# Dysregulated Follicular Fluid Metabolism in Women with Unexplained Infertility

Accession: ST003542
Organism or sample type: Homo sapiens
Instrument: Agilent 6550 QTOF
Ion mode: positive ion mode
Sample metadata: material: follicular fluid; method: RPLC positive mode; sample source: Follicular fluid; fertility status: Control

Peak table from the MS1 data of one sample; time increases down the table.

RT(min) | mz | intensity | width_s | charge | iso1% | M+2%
10.13 | 381.3684 | 7.4e3 | 15 | - | - | -
10.13 | 378.3338 | 7.4e3 | 21 | - | - | -
10.13 | 389.3725 | 7.0e3 | 27 | - | - | -
10.13 | 368.3461 | 6.8e3 | 21 | - | - | -
10.13 | 485.3924 | 6.7e3 | 38 | - | - | -
10.13 | 286.1403 | 6.3e3 | 54 | - | - | -
10.13 | 397.3452 | 6.3e3 | 24 | - | - | -
10.13 | 383.2877 | 6.2e3 | 19 | - | - | -
10.13 | 572.4787 | 5.9e3 | 18 | - | - | -
10.13 | 441.3705 | 5.5e3 | 18 | - | - | -
10.13 | 254.2457 | 5.0e3 | 12 | - | - | -
10.13 | 347.2899 | 4.7e3 | 15 | - | - | -
10.13 | 486.4445 | 4.6e3 | 33 | - | - | -
10.13 | 240.2288 | 4.5e3 | 12 | - | - | -
10.19 | 367.3328 | 1.2e4 | 24 | - | - | -
10.19 | 482.4140 | 1.2e4 | 21 | - | - | -
10.19 | 582.4659 | 1.1e4 | 39 | 1 | 40 | -
10.19 | 411.3742 | 1.0e4 | 21 | - | - | -
10.19 | 387.3217 | 9.6e3 | 27 | - | - | -
10.19 | 419.2311 | 8.2e3 | 21 | - | - | -
10.19 | 554.4305 | 8.1e3 | 32 | - | - | -
10.19 | 584.3038 | 7.4e3 | 18 | - | - | -
10.19 | 363.1683 | 7.2e3 | 18 | - | - | -
10.19 | 381.3098 | 6.3e3 | 18 | - | - | -
10.19 | 207.1717 | 6.0e3 | 27 | - | - | -
10.19 | 556.4474 | 6.0e3 | 21 | - | - | -
10.19 | 579.4107 | 5.7e3 | 18 | - | - | -
10.19 | 622.2738 | 5.6e3 | 12 | - | - | -
10.19 | 390.2079 | 5.5e3 | 51 | - | - | -
10.19 | 497.2757 | 4.5e3 | 12 | - | - | -
10.19 | 427.3845 | 4.4e3 | 31 | - | - | -
10.19 | 486.4031 | 4.0e3 | 36 | - | - | -
10.24 | 353.3385 | 1.6e4 | 21 | - | - | -
10.24 | 543.3955 | 1.5e4 | 27 | 1 | 49 | -
10.24 | 494.4144 | 1.5e4 | 24 | - | - | -
10.24 | 478.4191 | 1.4e4 | 18 | - | - | -
10.24 | 308.2914 | 1.4e4 | 18 | - | - | -
10.24 | 458.4513 | 1.3e4 | 15 | - | - | -
10.24 | 466.4192 | 1.2e4 | 15 | - | - | -
10.24 | 578.4163 | 1.2e4 | 18 | - | - | -
